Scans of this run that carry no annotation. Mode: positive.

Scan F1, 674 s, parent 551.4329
313.202   100
331.215   89
295.193   59
257.244   27
314.212   19
296.203   15
332.218   14
349.222   11
506.353   10
294.733   8

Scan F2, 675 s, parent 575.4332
337.203   100
319.194   89
338.204   41
301.211   34
313.204   25
331.218   21
355.215   16
320.196   16
275.263   15
123.114   14

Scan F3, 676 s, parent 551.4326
313.204   100
331.215   64
295.193   56
314.209   20
257.246   16
296.195   14
332.221   11
349.228   11
506.363   10
276.729   8

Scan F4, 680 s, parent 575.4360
337.203   100
319.194   55
338.207   24
313.200   22
320.199   17
573.401   16
295.194   15
239.242   15
355.216   13
95.083   11

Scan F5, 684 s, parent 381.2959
313.204   100
331.216   72
295.191   36
360.249   18
296.198   16
332.219   13
314.210   12
381.294   11
229.118   10
223.090   10

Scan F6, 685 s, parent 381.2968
331.216   100
313.202   85
295.194   72
360.249   58
332.214   33
314.210   30
296.194   23
342.242   22
215.104   21
219.088   19

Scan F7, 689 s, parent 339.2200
339.221   100
321.208   50
295.192   20
142.988   17
337.198   17
167.036   15
185.016   12
313.200   12
137.120   11
323.234   10

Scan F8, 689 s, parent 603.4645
339.220   100
321.210   71
340.222   21
357.230   21
322.211   13
319.197   10
337.204   5
341.223   4
358.235   4
325.207   3

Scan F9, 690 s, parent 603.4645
339.220   100
321.209   67
357.231   21
340.223   18
322.213   14
358.236   5
319.196   4
337.204   4
341.219   3

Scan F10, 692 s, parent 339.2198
321.211   100
339.222   90
168.996   18
199.034   17
322.225   15
140.988   13
173.044   12
97.965   12
323.201   12
222.085   11

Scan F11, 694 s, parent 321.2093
321.210   100
135.118   33
91.054   27
110.977   26
191.178   24
167.144   20
265.142   18
95.087   18
107.083   17
254.072   16

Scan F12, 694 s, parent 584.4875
339.219   100
321.209   66
357.229   59
340.224   27
319.194   21
328.230   17
327.221   17
265.248   17
299.134   17
325.194   13

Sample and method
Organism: Mus musculus
MS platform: maXis
Preparation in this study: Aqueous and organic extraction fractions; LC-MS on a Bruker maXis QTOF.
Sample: extract: aqueous
Data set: Mouse dataset
